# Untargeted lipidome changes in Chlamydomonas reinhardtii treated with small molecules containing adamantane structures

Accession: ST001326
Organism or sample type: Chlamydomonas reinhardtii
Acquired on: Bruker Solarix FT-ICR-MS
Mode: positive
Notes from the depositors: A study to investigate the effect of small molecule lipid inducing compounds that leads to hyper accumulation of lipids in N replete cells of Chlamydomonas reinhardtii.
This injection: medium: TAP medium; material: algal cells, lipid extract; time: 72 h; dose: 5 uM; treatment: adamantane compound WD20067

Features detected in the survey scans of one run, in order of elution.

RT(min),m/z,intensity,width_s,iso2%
26.80,767.666,2.1e6,18,-
26.80,760.090,1.9e6,4,-
26.81,383.318,2.9e6,15,-
26.81,245.175,2.8e6,10,-
26.83,767.460,3.8e6,18,-
26.83,820.626,3.5e6,17,-
26.83,761.694,2.9e6,5,-
26.83,793.445,2.7e6,36,-
26.83,1585.206,2.4e6,17,-
26.83,768.581,2.2e6,21,-
26.84,929.584,4.8e6,47,-
26.84,244.845,4.3e6,31,-
26.84,245.222,4.1e6,8,-
26.84,735.160,3.4e6,5,-
26.84,750.592,3.3e6,15,-
26.84,734.914,2.3e6,31,-
26.84,735.011,2.0e6,11,-
26.85,760.356,7.6e6,18,15
26.85,244.852,6.0e6,11,-
26.85,736.358,5.1e6,13,-
26.85,766.667,4.3e6,15,-
26.85,735.131,3.1e6,5,-
26.85,735.960,2.5e6,3,-
26.85,396.340,2.1e6,7,-
26.85,734.954,2.0e6,19,-
26.86,183.893,6.5e6,15,-
26.86,735.261,6.2e6,9,-
26.86,792.664,5.8e6,10,-
26.86,768.622,5.1e6,17,-
26.86,776.566,5.0e6,25,-
26.86,736.661,4.6e6,5,-
26.86,154.422,2.8e6,5,-
26.86,757.503,2.0e6,46,-
26.86,749.555,2.0e6,12,-
26.87,766.460,6.8e6,18,-
26.87,734.843,3.0e6,9,-
26.87,183.890,2.5e6,15,-
26.87,734.969,2.1e6,14,-
26.87,712.649,1.8e6,9,-
26.87,1612.233,1.8e6,25,-
26.89,761.678,3.0e6,4,-
26.89,735.873,2.7e6,3,-
26.90,396.315,3.3e6,20,-
26.90,735.035,2.4e6,11,-
26.90,792.367,2.1e6,7,-
26.91,767.613,9.2e6,7,-
26.91,793.662,2.7e6,5,-
26.93,928.577,8.7e6,51,-
26.93,735.213,4.5e6,3,-
26.93,763.578,2.4e6,19,-
26.94,792.442,7.1e6,27,-
26.94,819.643,6.9e6,35,19
26.94,1586.212,2.5e6,13,-
26.95,735.744,6.6e6,3,-
26.95,735.799,3.9e6,3,-
26.96,734.266,3.8e6,6,-
26.96,894.497,3.7e6,19,-
26.96,756.390,2.0e6,33,-
26.96,763.541,1.9e6,21,-
26.96,396.817,1.9e6,21,-
26.97,793.446,4.4e6,15,-
26.97,734.224,4.3e6,5,-
26.98,244.891,9.2e6,37,-
26.98,154.423,3.3e6,7,-
26.98,766.518,3.1e6,9,-
26.98,767.639,2.7e6,10,-
26.99,868.495,6.3e6,17,-
26.99,794.569,3.1e6,21,-
26.99,183.665,2.8e6,7,-
27.00,756.500,6.5e6,26,-
27.00,380.790,5.5e6,15,-
27.00,396.305,3.3e6,25,-
27.00,881.668,2.0e6,16,-
27.01,928.505,6.1e6,35,-
27.01,367.339,5.2e6,7,-
27.01,434.348,3.5e6,13,-
27.01,895.497,2.4e6,15,-
27.01,1688.962,2.2e6,11,-
27.01,253.865,2.1e6,39,-
27.03,819.596,5.5e6,18,-
27.03,154.425,3.4e6,7,-
27.03,776.526,2.9e6,27,-
27.03,895.578,2.5e6,19,-
27.03,434.359,2.4e6,17,-
27.03,880.616,2.3e6,11,-
27.03,1587.225,2.1e6,6,-
27.03,1559.198,2.0e6,11,68
27.03,447.355,1.8e6,14,-
27.04,842.497,7.8e6,12,-
27.04,722.525,3.8e6,21,-
27.04,818.574,3.4e6,29,-
27.04,154.427,2.9e6,9,-
27.04,816.620,2.8e6,11,-
27.04,280.899,2.0e6,9,-
27.04,895.512,1.9e6,13,-
27.05,421.341,5.3e6,11,-
27.05,929.509,3.3e6,29,-
27.05,845.692,3.2e6,11,-
27.06,868.569,7.5e6,13,-
27.06,380.296,5.5e6,9,-
27.06,434.329,4.5e6,14,-
27.06,421.352,3.4e6,12,-
27.06,816.664,2.9e6,15,-
27.07,734.720,9.2e6,4,-
27.07,421.324,7.4e6,11,-
27.07,734.282,6.8e6,5,-
27.07,897.720,5.8e6,11,-
27.07,894.575,4.0e6,17,-
27.07,734.208,2.3e6,7,-
27.08,447.335,2.3e6,16,-
27.09,1928.006,4.3e6,23,-
27.09,893.486,2.0e6,11,-
27.09,819.533,1.9e6,25,-
27.09,245.211,1.9e6,7,-
27.10,792.505,6.8e6,27,-
27.10,1932.162,5.3e6,23,-
27.10,396.791,2.8e6,23,-
27.10,898.725,2.4e6,5,-
27.10,873.721,2.1e6,5,-
27.10,893.495,1.9e6,7,-
27.11,966.704,2.8e6,17,-
27.11,722.580,2.3e6,43,-
27.11,966.608,2.1e6,19,-
27.11,253.524,2.1e6,47,-
27.13,928.428,3.0e6,38,-
27.14,928.593,5.5e6,27,-
27.14,1940.521,4.7e6,6,-
27.14,1944.731,2.9e6,8,-
27.14,1455.847,2.6e6,41,-
27.14,244.844,2.4e6,4,-
27.14,380.318,2.2e6,9,-
27.14,756.447,2.0e6,27,-
27.15,367.344,1.8e6,10,-
27.16,758.558,1.8e6,23,-
27.17,929.596,3.6e6,23,-
27.18,367.810,4.1e6,9,-
27.18,734.315,3.1e6,9,-
27.18,896.526,2.5e6,33,-
27.19,396.290,6.4e6,12,-
27.19,722.554,3.2e6,39,-
27.20,893.513,2.0e6,35,-
27.20,734.269,1.9e6,9,-
27.21,183.646,5.6e6,9,-
27.21,722.474,1.8e6,33,-
27.22,1936.336,5.9e6,23,-
27.22,183.642,5.7e6,13,-
27.22,844.578,5.1e6,23,-
27.24,367.262,3.1e6,12,-
27.24,422.331,3.0e6,18,-
27.24,422.347,1.8e6,17,-
27.25,871.532,8.9e6,18,-
27.27,1940.531,4.7e6,13,-
27.27,1038.846,3.3e6,11,39
27.27,1064.861,3.2e6,15,-
27.28,896.590,7.4e6,27,-
27.29,448.342,4.7e6,25,-
27.29,435.371,3.4e6,18,-
27.29,1038.737,2.2e6,12,-
27.31,870.524,6.0e6,27,-
27.31,938.787,2.3e6,17,-
27.32,435.354,6.7e6,17,-
27.32,448.360,2.4e6,25,-
27.34,871.469,5.5e6,73,-
27.35,939.789,1.8e6,19,-
27.36,722.540,2.9e6,15,-
27.36,1050.876,2.5e6,20,-
27.37,1022.746,3.1e6,16,-
27.37,1454.843,3.0e6,42,-
27.37,1944.742,2.9e6,13,-
27.37,1022.655,2.3e6,17,-
27.37,1457.697,1.9e6,9,-
27.38,1022.855,5.5e6,19,28
27.38,1050.826,1.8e6,8,-
27.39,1048.869,8.4e6,20,-
27.39,1048.749,3.8e6,17,-
27.39,1048.659,3.4e6,19,36
27.39,1022.791,3.2e6,7,-
27.39,710.558,2.2e6,15,-
27.39,748.594,1.9e6,7,-
27.41,1456.692,2.1e6,18,-
27.41,1640.977,1.9e6,25,-
27.41,1023.659,1.8e6,17,-
27.42,663.439,2.3e6,21,-
27.42,763.592,2.1e6,16,-
27.44,762.544,4.3e6,7,-
27.44,1642.994,3.2e6,20,-
27.44,1642.878,2.0e6,7,-
27.45,871.403,3.0e6,63,-
27.45,766.270,1.8e6,17,-
27.47,774.585,2.7e6,11,-
27.47,893.433,1.8e6,68,-
27.48,1643.997,2.9e6,20,-
27.49,787.640,2.3e6,10,-
27.50,1928.032,4.1e6,5,-
27.51,899.676,6.5e6,21,-
27.51,898.604,5.9e6,23,-
27.51,710.539,4.5e6,11,-
27.51,1944.766,2.8e6,5,-
27.51,851.733,2.5e6,11,-
27.51,824.651,1.9e6,8,-
